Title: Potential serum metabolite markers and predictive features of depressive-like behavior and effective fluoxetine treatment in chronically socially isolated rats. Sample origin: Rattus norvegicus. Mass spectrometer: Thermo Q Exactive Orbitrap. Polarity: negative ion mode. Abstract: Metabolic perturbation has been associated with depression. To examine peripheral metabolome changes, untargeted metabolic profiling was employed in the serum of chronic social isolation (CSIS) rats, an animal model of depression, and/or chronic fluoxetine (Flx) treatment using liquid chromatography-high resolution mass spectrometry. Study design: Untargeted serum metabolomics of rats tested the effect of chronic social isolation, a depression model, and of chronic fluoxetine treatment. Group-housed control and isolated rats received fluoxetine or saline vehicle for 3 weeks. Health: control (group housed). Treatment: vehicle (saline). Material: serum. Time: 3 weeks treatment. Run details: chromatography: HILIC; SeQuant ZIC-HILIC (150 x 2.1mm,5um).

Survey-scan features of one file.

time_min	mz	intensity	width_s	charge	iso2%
5.89	276.0181	3.5e4	20	-	-
5.89	431.1739	2.8e4	13	-	-
5.89	364.0981	2.4e4	13	-	-
5.89	303.0541	2.0e4	17	-	-
5.89	233.0475	1.9e4	27	-	-
5.89	178.9782	1.9e4	20	-	-
5.89	156.0063	1.7e4	106	-	-
5.89	360.1384	1.5e4	33	-	-
5.89	315.9526	1.2e4	50	-	-
5.89	68.0142	1.2e4	87	-	-
5.89	124.9728	1.2e4	27	-	-
5.89	204.0408	1.1e4	37	-	-
5.89	172.0625	8.3e3	17	-	-
5.95	251.0860	2.8e5	17	-	-
5.95	142.0520	1.7e5	27	-	-
5.95	287.0627	7.9e4	13	-	-
5.95	89.0029	7.1e4	20	-	-
5.95	105.0027	6.9e4	13	-	-
5.95	688.3020	6.0e4	13	-	-
5.95	89.0482	4.6e4	37	-	-
5.95	773.5343	4.1e4	13	1	-
5.95	745.5034	3.5e4	17	-	-
5.95	185.0574	3.2e4	17	-	-
5.95	135.0311	2.7e4	63	-	-
5.95	108.0468	2.3e4	17	-	-
5.95	292.0859	1.8e4	17	-	-
5.95	204.0705	1.7e4	67	-	-
5.95	579.3910	1.6e4	23	-	-
5.95	109.0421	1.5e4	47	-	-
5.95	118.0173	1.3e4	77	-	-
5.95	150.9925	1.2e4	53	-	-
5.95	100.0412	8.7e3	17	-	-
5.95	122.8997	8.2e3	36	-	-
6.01	204.0518	1.2e5	17	-	-
6.01	71.0139	7.0e4	27	-	-
6.01	747.5187	4.0e4	20	-	-
6.01	315.0836	3.3e4	20	-	-
6.01	89.0339	3.1e4	33	-	-
6.01	230.0130	2.9e4	13	-	-
6.01	261.0728	2.3e4	33	-	-
6.01	217.0724	2.3e4	20	-	-
6.01	544.2144	2.1e4	13	-	-
6.06	144.0466	2.3e5	17	-	-
6.06	188.0361	2.2e5	17	-	-
6.06	805.4171	1.8e5	17	1	-
6.06	280.0785	1.5e5	17	1	-
6.06	393.1152	6.0e4	17	-	-
6.06	137.0368	5.2e4	17	-	-
6.06	199.0730	3.8e4	17	-	-
6.06	435.1733	3.3e4	13	-	-
6.06	236.0604	3.0e4	23	-	-
6.06	173.0939	3.0e4	17	-	-
6.06	477.1041	2.9e4	13	-	-
6.06	190.0729	2.7e4	23	-	-
6.06	253.0599	2.5e4	13	-	-
6.06	186.0418	2.5e4	73	-	-
6.06	332.0735	2.1e4	17	-	-
6.06	218.0808	2.1e4	20	-	-
6.06	350.1278	2.0e4	13	-	-
6.06	391.1252	2.0e4	20	-	-
6.06	317.0082	1.4e4	13	-	-
6.06	165.0315	1.4e4	110	-	-
6.06	168.0311	1.2e4	20	-	-
6.06	173.9634	1.0e4	23	-	-
6.06	378.9872	9.9e3	23	-	-
6.06	155.9531	9.5e3	33	-	-
6.12	172.0989	5.8e5	17	1	-
6.12	248.1505	3.4e5	17	1	-
6.12	468.1721	3.3e5	20	1	4
6.12	86.0002	2.7e5	17	-	-
6.12	328.1169	2.7e5	20	1	33
6.12	510.2302	2.6e5	13	1	-
6.12	301.0564	1.6e5	23	1	-
6.12	280.0860	1.2e5	13	-	-
6.12	152.1092	1.2e5	17	-	-
6.12	398.1666	8.9e4	20	1	-
6.12	243.9681	7.6e4	103	-	-
6.12	592.3048	5.8e4	20	-	-
6.12	390.1577	5.2e4	17	-	-
6.12	140.1094	4.9e4	17	-	-
6.12	607.2697	4.7e4	23	-	-
6.12	133.0153	4.6e4	17	-	-
6.12	481.1827	3.8e4	17	-	-
6.12	130.0885	3.6e4	23	-	-
6.12	406.1526	3.2e4	20	-	-
6.12	136.0415	3.1e4	13	-	-
6.12	454.0446	2.8e4	33	-	-
6.12	412.1826	2.8e4	20	-	-
6.12	456.0415	2.7e4	20	-	-
6.12	236.0039	2.7e4	13	-	-
6.12	134.0988	2.6e4	20	-	-
6.12	416.1233	2.3e4	23	-	-
6.12	393.0367	2.1e4	13	-	-
6.12	532.2121	1.9e4	13	-	-
6.12	490.1543	1.7e4	17	-	-
6.12	472.0785	1.7e4	83	-	-
6.12	476.1577	1.4e4	20	-	-
6.12	378.1591	1.4e4	20	-	-
6.12	389.1610	1.4e4	17	-	-
6.12	298.1541	1.1e4	23	-	-
6.12	422.1304	1.0e4	40	-	-
6.12	164.0476	8.6e3	43	-	-
6.17	246.9919	3.8e5	13	-	-
6.17	299.1573	2.4e5	20	1	-
6.17	375.1120	1.1e5	13	-	-
6.17	115.0778	9.1e4	20	-	-
6.17	133.0519	6.9e4	100	-	-
6.17	359.1347	6.9e4	47	-	-
6.17	447.1338	6.3e4	13	-	-
6.17	362.1531	6.2e4	20	-	-
6.17	377.1178	5.2e4	23	-	-
6.17	594.2043	4.0e4	13	-	-
6.17	510.2520	3.5e4	13	-	-
6.17	392.0655	3.1e4	17	-	-
6.17	179.1158	2.9e4	20	-	-
6.17	360.1278	2.8e4	20	-	-
6.17	194.1193	2.8e4	30	-	-
6.17	329.9686	2.7e4	90	-	-
6.17	110.0988	2.6e4	17	-	-
6.17	382.1717	2.5e4	13	-	-
6.17	309.0439	2.4e4	17	-	-
6.17	123.0465	2.2e4	13	-	-
6.17	350.0987	2.1e4	30	-	-
6.17	335.1343	2.1e4	57	-	-
6.17	69.0346	1.9e4	77	-	-
6.17	475.1892	1.6e4	37	-	-
6.17	433.0684	1.5e4	17	-	-
6.17	294.1558	1.5e4	13	-	-
6.17	364.0521	1.5e4	27	-	-
6.17	73.0366	1.4e4	13	-	-
6.17	230.1402	1.4e4	40	-	-
6.17	126.0322	1.3e4	40	-	-
6.17	472.2035	1.1e4	20	-	-
6.17	191.0108	1.1e4	50	-	-
6.23	286.0026	3.3e5	13	-	-
6.23	203.0376	1.4e5	57	-	-
6.23	305.0335	8.3e4	13	-	-
6.23	89.0473	6.8e4	27	-	-
6.23	294.0652	5.2e4	13	-	-
6.23	288.1089	3.8e4	20	-	-
6.23	99.9267	3.7e4	133	-	-
6.23	723.4972	2.1e4	36	1	-
6.23	367.0515	1.9e4	33	-	-
6.23	355.0884	1.1e4	20	-	-
6.23	285.0826	9.7e3	30	-	-
6.28	92.0351	4.2e5	37	-	-
6.28	86.0002	2.4e5	20	-	-
6.28	250.0642	2.2e5	13	1	34
6.28	109.0308	1.7e5	13	-	-
6.28	153.0204	1.7e5	13	-	-
6.28	221.0671	1.4e5	17	-	-
6.28	157.0264	7.2e4	17	-	-
6.28	268.0495	6.3e4	10	-	-
6.28	247.0029	4.6e4	17	-	-
6.28	138.0319	4.2e4	17	-	-
6.28	219.0321	3.4e4	47	-	-
6.28	89.0350	3.2e4	17	-	-
6.28	173.0826	2.9e4	26	-	-
6.28	379.1610	2.6e4	23	-	-
6.28	113.0370	2.5e4	17	-	-
6.28	695.4665	2.0e4	30	-	-
6.28	352.0605	1.8e4	47	-	-
6.28	186.9153	1.4e4	23	-	-
6.34	130.0522	4.9e4	36	-	-
6.34	525.1456	3.1e4	13	-	-
6.34	371.0960	2.1e4	13	-	-
6.34	767.5425	1.7e4	20	-	-
6.39	346.1077	7.5e4	13	-	-
6.39	482.1337	7.0e4	13	-	-
6.39	738.5089	5.1e4	17	1	-
6.39	293.6299	3.0e4	17	-	-
6.39	348.1122	2.5e4	13	-	-
6.39	409.1033	2.3e4	13	-	-
6.39	248.9219	2.0e4	43	-	-
6.45	379.0128	3.0e5	10	-	-
6.45	195.8115	6.1e4	20	-	-
6.45	312.0582	4.1e4	13	-	-
6.45	108.0229	3.7e4	13	-	-
6.45	243.0180	3.6e4	33	-	-
6.45	269.9473	3.5e4	69	-	-
6.45	228.9814	3.1e4	13	-	-
6.45	742.5398	2.5e4	20	-	-
6.45	714.5089	2.4e4	20	-	-
6.45	697.4798	1.1e4	17	-	-
6.50	313.0929	2.2e5	13	-	-
6.50	212.0417	2.1e5	13	-	-
6.50	247.0632	4.2e4	10	-	-
6.50	363.1118	3.7e4	13	-	-
6.56	132.8691	3.5e5	53	-	-
6.56	133.0154	3.0e5	20	1	-
6.56	480.1143	2.1e5	13	-	-
6.56	185.0229	1.2e5	16	-	-
6.56	593.1514	9.3e4	13	-	-
6.56	101.0254	7.6e4	20	-	-
6.56	74.0248	7.4e4	13	-	-
6.56	175.0327	5.0e4	23	-	-
6.56	306.1014	2.8e4	13	-	-
6.61	236.0487	5.2e5	16	1	24
6.61	129.0570	4.1e5	23	-	-
6.61	113.0258	3.9e5	23	1	-
6.61	157.0153	3.9e5	16	1	-
6.61	581.1874	3.8e5	13	-	-
6.61	86.0001	3.8e5	16	-	-
6.61	164.0589	3.3e5	10	-	-
6.61	433.1139	3.1e5	13	1	-
6.61	128.9343	2.7e5	99	-	-
6.61	279.6142	2.3e5	13	2	-
6.61	228.0103	2.2e5	13	2	-
6.61	246.0077	2.2e5	13	-	-
6.61	453.0958	2.1e5	13	-	-
6.61	191.0205	1.7e5	20	-	-
6.61	155.8753	1.4e5	23	-	-
6.61	214.9744	1.3e5	13	-	-
6.61	266.0672	1.2e5	13	-	-
6.61	203.0681	1.2e5	13	-	-
6.61	337.0388	1.1e5	13	-	-
6.61	230.9971	1.1e5	16	-	-
6.61	162.8951	1.1e5	20	-	-
6.61	280.6221	1.0e5	13	2	-
6.61	345.0397	8.9e4	13	-	-
6.61	277.0735	8.9e4	20	-	-
6.61	220.9878	8.9e4	13	-	-
6.61	428.9591	7.6e4	13	-	-
6.61	278.0701	7.3e4	16	-	-
6.61	110.9771	7.2e4	16	-	-
6.61	349.0023	7.0e4	13	-	-
6.61	89.0478	6.0e4	20	-	-
6.61	157.8731	5.7e4	23	-	-
6.61	262.9865	5.6e4	13	-	-
6.61	455.0929	5.5e4	13	-	-
6.61	277.0386	5.3e4	10	-	-
6.61	93.0101	5.2e4	43	-	-
6.61	69.0345	5.1e4	16	-	-
6.61	177.0413	5.0e4	23	-	-
6.61	160.0262	5.0e4	16	-	-
6.61	671.4662	4.9e4	30	-	-
6.61	291.0044	4.0e4	13	-	-
6.61	295.0127	3.9e4	16	-	-
6.61	180.8796	3.9e4	16	-	-
6.61	212.0027	3.8e4	13	-	-
6.61	135.0310	3.7e4	13	-	-
6.61	253.0355	3.6e4	20	-	-
6.61	206.9974	3.6e4	20	-	-
6.61	201.0232	3.2e4	10	-	-
6.61	124.0176	2.9e4	16	-	-
6.61	61.9899	2.7e4	33	-	-
6.61	118.0061	2.7e4	23	-	-
6.61	126.9063	2.4e4	26	-	-
6.61	159.8704	2.3e4	26	-	-
6.61	94.0054	2.2e4	36	-	-
6.61	68.9957	2.0e4	36	-	-
6.61	115.0161	1.8e4	23	-	-
6.61	99.0461	1.8e4	73	-	-
6.61	138.9719	1.6e4	36	-	-
6.61	173.0465	1.5e4	90	-	-
6.61	743.5420	1.4e4	23	-	-
6.61	89.0412	1.4e4	66	-	-
6.61	200.0571	1.2e4	20	-	-
6.61	125.0256	1.2e4	50	-	-
6.67	163.0622	5.2e5	13	1	-
6.67	222.0810	5.1e5	13	-	-
6.67	92.0351	4.9e5	40	-	-
6.67	221.9738	3.8e5	13	-	-
6.67	512.2680	3.4e5	13	1	-
6.67	269.0877	3.1e5	13	1	-
6.67	164.0398	2.9e5	13	-	-
6.67	173.9984	2.7e5	13	-	-
6.67	116.9299	2.6e5	20	-	-
6.67	215.0334	2.6e5	20	1	27
6.67	116.9085	2.4e5	63	-	-
6.67	118.9054	2.3e5	99	-	-
6.67	376.6431	2.1e5	10	-	-
6.67	251.0773	2.0e5	13	-	-
6.67	301.0564	1.9e5	20	-	-
6.67	128.0366	1.7e5	106	-	-
6.67	356.0985	1.1e5	13	-	-
6.67	221.0670	1.1e5	13	-	-
6.67	261.0785	8.7e4	20	-	-
6.67	263.0230	8.7e4	16	-	-
6.67	310.0964	8.5e4	16	-	-
6.67	265.1478	8.2e4	13	-	-
6.67	160.8979	8.2e4	20	-	-
6.67	277.0540	8.0e4	16	-	-
6.67	197.0075	8.0e4	13	-	-
6.67	175.0176	7.7e4	20	-	-
6.67	361.1503	7.2e4	13	-	-
6.67	71.0139	7.2e4	30	-	-
6.67	300.0394	7.1e4	13	-	-
6.67	170.8342	7.0e4	16	-	-
6.67	373.0350	6.7e4	16	-	-
6.67	175.0339	6.6e4	20	-	-
6.67	425.1469	6.3e4	13	-	-
6.67	347.0791	6.0e4	16	-	-
6.67	326.9623	5.6e4	13	-	-
6.67	324.9651	5.4e4	13	-	-
6.67	283.1034	5.4e4	13	-	-
6.67	63.9925	5.2e4	23	-	-
6.67	309.1739	5.0e4	13	-	-
6.67	163.9093	4.7e4	20	-	-
6.67	325.1840	4.6e4	16	-	-
6.67	172.8310	4.5e4	13	-	-
6.67	159.0310	4.4e4	20	-	-
6.67	168.8371	4.4e4	16	-	-
6.67	334.0157	4.0e4	16	-	-
6.67	205.0359	3.9e4	20	-	-
6.67	318.0047	3.9e4	13	-	-
6.67	115.0050	3.7e4	23	-	-
6.67	102.9579	3.5e4	16	-	-
6.67	117.9300	3.4e4	16	-	-
6.67	311.1686	3.4e4	16	-	-
6.67	279.1084	3.3e4	13	-	-
6.67	204.0519	3.1e4	13	-	-
6.67	191.0570	3.0e4	20	-	-
6.67	94.9816	3.0e4	13	-	-
6.67	339.2000	2.9e4	26	-	-
6.67	291.1085	2.9e4	26	-	-
6.67	165.9069	2.9e4	26	-	-
6.67	146.9398	2.9e4	16	-	-
6.67	96.9610	2.8e4	30	-	-
6.67	218.0674	2.8e4	36	-	-
6.67	112.0180	2.8e4	16	-	-
6.67	168.0160	2.7e4	76	-	-
6.67	164.8918	2.6e4	20	-	-
6.67	144.9605	2.6e4	13	-	-
6.67	136.9926	2.6e4	23	-	-
6.67	194.9612	2.6e4	20	-	-
6.67	173.0077	2.4e4	16	-	-
6.67	264.0547	2.4e4	20	-	-
6.67	203.0568	2.3e4	20	-	-
6.67	280.0863	2.2e4	13	-	-
6.67	373.1138	2.2e4	26	-	-
6.67	133.9930	2.1e4	16	-	-
6.67	129.9770	2.0e4	26	-	-
6.67	189.9324	2.0e4	36	-	-
6.67	143.0361	1.8e4	36	-	-
6.67	195.0340	1.7e4	26	-	-
6.67	174.9642	1.7e4	16	-	-
6.67	114.9354	1.5e4	16	-	-
6.67	137.9878	1.4e4	59	-	-
6.67	229.9526	1.2e4	20	-	-
6.67	84.9436	1.1e4	119	-	-
6.72	216.0993	5.7e5	16	1	-
6.72	160.8430	1.5e5	16	-	-
6.72	162.8401	1.2e5	16	-	-
6.72	173.0939	1.2e5	20	-	-
6.72	136.8644	9.6e4	69	-	-
6.72	164.8370	4.9e4	16	-	-
6.72	119.9483	3.9e4	16	-	-
6.72	793.5596	3.8e4	16	-	-
6.72	138.0209	3.8e4	146	-	-
6.72	754.2945	3.4e4	10	-	-
6.72	92.9287	3.1e4	16	-	-
6.72	140.0113	2.8e4	26	-	-
6.72	197.0130	2.6e4	13	-	-
6.72	62.9853	2.4e4	20	-	-
6.72	189.9977	2.0e4	49	-	-
6.72	221.9034	1.6e4	26	-	-
6.72	110.0010	1.5e4	119	-	-
6.72	187.0984	1.4e4	76	-	-
6.72	176.9056	1.4e4	26	-	-
6.72	136.0163	1.4e4	36	-	-
6.72	98.0257	1.4e4	136	-	-
6.72	186.9348	1.3e4	36	-	-
6.72	175.0143	1.3e4	39	-	-
6.77	808.5500	7.5e4	13	-	-
6.77	279.0945	5.4e4	13	-	-
6.77	535.1820	4.2e4	10	-	-
6.77	187.8617	4.0e4	10	-	-
6.77	189.8588	3.5e4	20	-	-
6.77	259.9628	2.2e4	73	-	-
6.77	141.8691	2.0e4	26	-	-
6.77	247.0827	1.8e4	20	-	-
6.77	137.9062	1.5e4	39	-	-
6.83	126.9372	3.2e5	20	-	-
6.83	203.0376	1.2e5	17	-	-
6.83	182.9975	7.3e4	13	-	-
6.83	780.5199	5.1e4	20	-	-
6.83	784.5510	3.4e4	13	-	-
6.88	750.5450	5.7e5	13	1	14
6.88	748.5295	5.2e5	13	1	-
6.88	778.5762	2.3e5	13	1	-
6.88	445.0776	2.0e5	10	-	-
6.88	746.5136	2.0e5	10	-	-
6.88	774.5449	2.0e5	10	-	-
6.88	776.5604	1.7e5	13	-	-
6.88	266.0703	1.4e5	13	1	-
6.88	341.1201	1.4e5	17	1	-
6.88	197.0674	5.0e4	13	-	-
6.88	151.0622	4.3e4	13	-	-
6.88	314.1014	2.6e4	13	-	-
6.88	135.0310	2.4e4	27	-	-
6.88	270.0469	1.1e4	37	-	-
6.88	164.0476	1.1e4	37	-	-
6.94	722.5134	3.3e5	13	1	18
6.94	181.0376	2.8e5	10	-	-
6.94	179.0029	2.0e5	17	-	-
6.94	158.0832	1.1e5	17	-	-
6.94	293.1757	7.1e4	40	-	-
6.94	234.1348	3.7e4	13	-	-
6.94	284.1385	3.4e4	13	-	-
